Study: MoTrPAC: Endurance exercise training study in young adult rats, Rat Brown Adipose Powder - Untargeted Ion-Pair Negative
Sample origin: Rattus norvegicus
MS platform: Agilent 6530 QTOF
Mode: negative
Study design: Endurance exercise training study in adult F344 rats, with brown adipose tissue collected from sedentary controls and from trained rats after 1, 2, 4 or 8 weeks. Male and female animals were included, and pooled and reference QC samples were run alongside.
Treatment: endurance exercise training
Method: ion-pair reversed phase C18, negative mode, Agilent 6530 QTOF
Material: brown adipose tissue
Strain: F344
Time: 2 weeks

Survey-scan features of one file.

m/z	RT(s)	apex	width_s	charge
777.232	144	2.1e3	6	-
577.218	144	2.1e3	6	-
396.139	145	1.1e4	11	1
417.065	145	9.0e3	9	-
570.143	145	6.0e3	9	-
114.934	145	6.0e3	15	-
524.265	145	5.2e3	9	-
100.934	145	5.1e3	14	-
517.139	145	4.7e3	20	-
694.207	145	4.6e3	11	-
723.220	145	3.3e3	9	-
696.205	145	2.7e3	10	-
847.284	145	2.7e3	7	-
410.081	145	2.5e3	4	-
670.118	145	2.5e3	8	-
625.200	145	2.4e3	11	-
609.194	145	2.4e3	8	-
456.123	145	2.3e3	7	-
132.924	146	8.7e3	15	-
99.926	146	8.2e3	17	-
115.921	146	4.8e3	14	-
499.067	146	4.0e3	22	-
618.223	146	4.0e3	10	-
543.126	146	3.7e3	13	1
390.050	146	3.7e3	21	-
110.025	146	3.6e3	10	-
430.080	146	2.9e3	13	-
303.943	146	2.9e3	15	-
111.020	146	2.8e3	11	-
841.264	146	2.7e3	8	-
303.044	146	2.6e3	11	-
652.144	146	2.5e3	15	-
619.113	146	2.3e3	21	-
681.145	146	2.3e3	22	-
432.073	146	2.1e3	11	-
200.057	146	2.1e3	10	-
388.053	147	8.2e3	25	-
470.056	147	6.9e3	24	-
376.098	147	5.7e3	26	-
529.176	147	5.3e3	21	-
118.929	147	3.3e3	17	-
599.143	147	3.2e3	21	-
478.141	147	2.9e3	13	-
643.173	147	2.8e3	13	-
505.087	147	2.8e3	19	-
345.991	147	2.7e3	20	-
430.077	147	2.6e3	8	-
524.160	147	2.4e3	9	-
542.132	147	2.4e3	10	-
519.037	147	2.3e3	7	-
134.047	147	2.2e3	8	-
523.059	147	2.2e3	12	-
360.998	148	8.1e3	14	1
546.040	148	5.5e3	11	-
605.159	148	4.5e3	18	-
487.132	148	2.9e3	13	-
554.127	148	2.6e3	7	-
701.110	148	2.4e3	14	-
472.125	148	2.2e3	14	-
452.084	149	9.5e3	10	-
359.004	149	7.0e3	10	-
552.059	149	5.0e3	8	-
628.046	149	4.2e3	7	1
441.007	149	3.2e3	6	-
506.024	149	2.9e3	11	-
548.039	149	2.7e3	25	-
634.062	149	2.6e3	5	-
423.032	149	2.4e3	4	-
554.055	149	2.4e3	7	-
616.088	149	2.3e3	7	-
385.946	149	2.1e3	17	-
570.055	149	2.1e3	10	-
564.017	149	2.1e3	7	-
466.036	149	2.0e3	28	-
534.086	150	4.8e3	10	-
401.052	150	3.6e3	7	-
710.047	150	3.0e3	7	-
582.007	150	2.5e3	5	-
494.071	150	2.5e3	12	-
505.028	150	2.2e3	6	-
412.068	150	2.2e3	6	-
382.985	150	2.1e3	7	-
143.992	151	2.8e3	16	-
449.976	151	2.3e3	14	-
249.980	151	2.3e3	18	-
223.020	151	2.1e3	17	-
614.982	152	2.1e3	15	-
545.016	153	3.9e3	14	-
416.978	153	3.6e3	18	-
656.952	153	2.7e3	16	-
557.973	153	2.3e3	14	-
529.922	153	2.2e3	20	-
463.013	154	9.1e3	18	-
456.995	154	5.8e3	20	1
492.944	154	3.2e3	22	-
296.901	154	2.8e3	21	-
494.938	154	2.5e3	17	-
478.982	154	2.3e3	10	-
218.007	154	2.2e3	16	-
434.951	155	4.0e3	25	-
598.959	155	4.0e3	16	-
580.985	155	3.8e3	15	-
378.904	155	2.8e3	13	-
616.930	155	2.5e3	11	-
398.982	156	8.6e3	23	-
574.950	156	4.2e3	14	-
505.001	156	3.2e3	17	-
554.872	156	2.6e3	14	-
680.962	156	2.6e3	14	-
720.974	156	2.4e3	15	-
674.940	156	2.4e3	17	1
714.961	156	2.3e3	10	-
550.890	156	2.1e3	18	-
374.993	157	7.7e3	20	1
480.985	157	7.4e3	18	1
316.979	157	6.0e3	26	-
236.972	157	5.7e3	27	-
318.975	157	3.1e3	24	-
510.935	157	2.9e3	22	-
658.941	157	2.6e3	15	-
440.969	157	2.6e3	27	-
614.926	157	2.4e3	14	-
511.951	157	2.3e3	19	-
435.965	157	2.2e3	22	-
396.877	157	2.1e3	17	-
572.942	157	2.1e3	15	-
556.971	158	7.1e3	17	-
392.965	158	6.0e3	26	1
538.998	158	5.2e3	16	-
638.974	158	4.5e3	16	1
340.995	158	4.3e3	13	-
576.941	158	3.3e3	18	-
562.987	158	3.1e3	21	-
534.924	158	2.8e3	21	-
334.977	158	2.6e3	16	-
387.027	158	2.5e3	16	-
410.939	158	2.4e3	31	-
436.949	158	2.1e3	21	-
516.955	159	4.9e3	17	-
232.870	159	3.6e3	22	-
558.966	159	3.3e3	20	-
592.940	159	3.0e3	15	-
632.955	159	2.8e3	15	-
368.924	159	2.4e3	26	-
474.968	160	7.5e3	17	-
422.999	160	5.1e3	16	-
400.979	160	3.2e3	22	-
552.887	160	2.2e3	22	-
498.984	161	4.3e3	18	-
640.964	161	2.2e3	17	-
450.924	161	2.2e3	22	-
476.965	162	3.6e3	17	-
412.934	162	2.1e3	28	-
532.926	163	3.1e3	22	-
514.958	164	2.2e3	11	-
305.023	179	3.5e3	13	-
287.050	180	2.4e3	12	-
129.061	181	5.6e3	11	-
387.117	186	3.7e3	8	-
276.942	187	2.8e3	27	-
217.854	190	3.0e3	38	-
358.946	190	2.4e3	22	-
394.961	191	3.0e3	11	-
598.956	191	2.7e3	33	-
435.964	191	2.2e3	21	-
296.096	192	2.1e3	8	-
476.958	194	2.6e3	10	-
580.985	194	2.1e3	32	-
1035.936	195	1.1e4	5	-
955.972	195	9.3e3	4	-
1062.019	195	9.0e3	5	1
1155.978	195	7.9e3	5	1
119.036	195	3.4e3	3	-
805.986	195	3.3e3	4	-
1122.958	195	3.0e3	5	-
400.979	195	2.7e3	34	-
576.933	195	2.2e3	32	-
416.979	196	3.7e3	33	-
574.949	196	2.6e3	34	1
576.938	197	2.2e3	22	-
296.901	197	2.1e3	25	-
422.997	198	5.0e3	33	-
505.000	198	2.7e3	34	-
412.934	198	2.1e3	39	-
516.955	200	4.6e3	35	-
534.923	200	2.4e3	20	-
498.983	201	3.8e3	34	-
314.873	202	2.0e3	27	-
158.939	203	7.3e3	37	-
436.949	206	2.1e3	16	-
249.978	212	3.6e3	22	-
447.921	212	2.5e3	34	-
511.951	212	2.5e3	35	-
558.962	212	2.2e3	24	-
291.989	213	4.4e3	28	-
492.945	213	2.2e3	38	-
529.923	214	2.4e3	35	-
482.979	215	2.3e3	12	-
349.077	216	4.9e3	7	-
340.994	216	3.8e3	34	-
365.919	216	3.2e3	19	-
334.977	216	3.0e3	37	-
267.935	216	2.9e3	29	-
406.990	216	2.2e3	6	-
507.066	216	2.1e3	8	-
425.063	217	3.9e3	7	-
443.036	217	3.6e3	7	-
429.949	217	2.7e3	34	-
440.967	217	2.6e3	38	-
535.154	217	2.2e3	6	1
465.014	217	2.2e3	8	-
431.080	217	2.1e3	6	-
436.109	220	2.9e3	5	-
261.987	220	2.5e3	4	-
522.063	221	2.9e3	13	-
371.001	221	2.9e3	13	1
540.036	221	2.1e3	5	-
500.081	222	2.5e3	11	-
700.047	222	2.2e3	9	-
351.015	223	3.6e3	10	-
215.961	224	9.1e3	6	-
99.926	224	5.5e3	8	-
100.934	224	4.1e3	8	-
102.056	224	3.8e3	10	-
478.100	224	2.2e3	8	-
132.924	225	8.6e3	6	-
346.012	225	7.1e3	11	1
201.982	225	5.5e3	6	1
115.921	225	5.3e3	8	-
227.961	225	3.3e3	7	-
181.977	225	2.2e3	4	-
349.019	226	8.6e3	10	-
516.048	227	3.0e3	11	-
678.063	227	2.3e3	9	-
353.028	228	4.9e3	13	-
515.046	228	4.5e3	11	-
337.063	229	5.0e3	12	1
414.126	229	4.2e3	13	1
168.028	229	3.1e3	13	-
537.028	229	2.8e3	12	-
359.045	229	2.2e3	7	-
436.107	230	3.2e3	7	1
366.999	231	3.2e3	16	-
267.074	232	9.6e3	7	-
114.935	232	2.1e3	14	-
443.036	233	2.4e3	7	-
349.077	233	2.1e3	7	-
130.945	234	4.6e3	26	-
1037.931	235	6.8e3	34	1
368.923	236	2.4e3	26	-
463.012	237	3.5e3	23	-
316.979	238	5.8e3	26	-
216.854	238	4.9e3	29	-
480.985	238	4.0e3	24	-
510.936	239	2.3e3	23	-
562.988	239	2.0e3	11	-
492.945	240	3.0e3	25	-
658.939	240	2.1e3	22	-
141.017	241	7.8e3	25	-
299.006	241	6.9e3	24	1
374.993	241	5.9e3	24	1
381.009	241	5.1e3	24	-
232.870	241	3.7e3	23	-
422.997	241	3.5e3	25	-
574.949	241	3.4e3	22	-
59.015	241	3.4e3	15	-
416.979	241	3.3e3	23	-
494.938	241	2.5e3	24	-
318.975	241	2.3e3	25	-
455.995	241	2.3e3	24	-
234.976	242	1.0e4	26	-
398.982	242	5.3e3	25	-
236.972	242	5.2e3	28	-
474.968	242	4.7e3	24	-
447.921	242	3.6e3	26	-
598.958	242	2.8e3	14	-
394.962	242	2.3e3	24	-
616.926	242	2.2e3	9	-
516.955	243	3.8e3	22	-
347.946	243	3.3e3	22	-
434.951	243	3.3e3	25	-
267.935	244	4.0e3	27	-
576.939	244	2.5e3	26	-
505.000	244	2.1e3	20	-
580.985	244	2.1e3	23	-
611.925	244	2.1e3	23	-
498.983	245	3.6e3	24	-
340.996	245	3.4e3	18	-
340.994	246	2.7e3	25	-
251.974	246	2.2e3	20	-
531.921	249	2.1e3	25	-
429.949	250	4.1e3	22	-
511.952	250	3.7e3	23	-
456.995	250	3.5e3	21	-
435.965	250	3.2e3	25	-
656.952	250	2.1e3	21	-
674.944	250	2.1e3	19	-
476.964	250	2.1e3	23	-
592.940	251	2.2e3	20	-
538.998	251	2.2e3	23	-
392.965	252	5.1e3	24	1
556.971	252	4.0e3	24	-
482.982	252	2.5e3	21	-
598.955	252	2.2e3	9	-
529.924	253	4.0e3	24	-
410.939	253	2.6e3	28	-
124.008	255	3.1e3	9	-
282.085	255	2.2e3	9	-
229.999	256	4.3e3	14	-
132.030	258	9.9e3	7	-
291.063	258	3.0e3	5	-
244.962	258	2.2e3	10	-
287.050	259	8.1e3	7	-
231.956	259	7.0e3	5	-
303.015	259	5.6e3	7	-
317.980	259	5.5e3	6	-
436.053	259	5.0e3	5	-
320.988	259	4.1e3	5	1
115.921	259	2.9e3	6	-
442.070	259	2.9e3	6	-
324.998	259	2.5e3	5	-
472.999	259	2.3e3	6	1
200.974	260	3.1e3	6	-
386.988	262	2.3e3	11	-
266.946	263	1.0e4	6	-
325.010	263	2.1e3	8	-
335.050	264	6.4e3	7	-
282.960	264	2.3e3	7	-
165.005	265	9.3e3	9	1
282.941	265	3.2e3	8	-
342.983	265	3.1e3	6	-
300.952	265	2.8e3	7	-
197.032	266	7.9e3	9	-
365.135	271	4.9e3	8	-
398.982	271	4.2e3	60	-
381.009	271	3.9e3	16	-
556.971	271	2.9e3	17	-
456.995	272	2.9e3	17	-
341.000	273	2.4e3	13	-
492.944	273	2.4e3	18	-
463.012	273	2.3e3	27	-
576.939	273	2.2e3	9	-
605.912	273	2.1e3	14	-
474.968	274	3.9e3	17	-
511.952	274	3.7e3	11	-
516.956	274	3.0e3	14	-
498.984	274	2.7e3	15	-
374.993	275	4.4e3	19	-
480.984	275	3.4e3	16	-
574.950	275	2.3e3	18	-
232.869	276	2.6e3	17	-
422.999	276	2.5e3	12	-
416.980	276	2.4e3	12	-
316.979	277	3.9e3	62	-
476.962	277	2.2e3	13	-
124.008	280	4.1e3	8	-
498.022	280	2.9e3	12	-
199.852	280	2.5e3	28	-
454.999	280	2.2e3	9	-
351.133	281	1.1e4	6	1
340.034	281	6.4e3	9	1
427.119	281	6.2e3	7	-
422.037	281	4.8e3	10	-
360.164	281	4.2e3	5	-
419.030	281	3.4e3	10	-
451.114	281	3.2e3	5	-
485.034	281	3.1e3	6	-
532.176	281	2.9e3	5	-
524.089	281	2.9e3	5	1
501.029	281	2.9e3	8	-
103.921	281	2.7e3	7	-
201.958	281	2.5e3	17	-
328.078	281	2.4e3	8	-
503.007	281	2.4e3	6	-
585.011	281	2.3e3	6	-
436.150	281	2.3e3	6	-
529.092	281	2.2e3	6	-
582.015	281	2.1e3	8	-
424.035	281	2.1e3	10	-
442.084	282	1.0e4	5	1
337.026	282	8.7e3	8	1
322.061	282	8.3e3	11	1
246.075	282	8.0e3	8	-
509.121	282	5.6e3	6	-
500.002	282	5.6e3	6	-
445.092	282	5.0e3	7	1
527.095	282	3.6e3	7	-
504.040	282	3.4e3	11	1
173.963	282	3.0e3	8	-
609.100	282	2.9e3	8	-
394.946	282	2.8e3	5	-
173.102	282	2.8e3	7	-
433.135	282	2.7e3	6	-
337.928	282	2.7e3	8	-
334.920	282	2.4e3	8	-
586.042	282	2.4e3	8	-
480.050	282	2.2e3	10	-
461.016	282	2.1e3	9	-
303.990	282	2.1e3	8	-
528.094	282	2.0e3	5	-
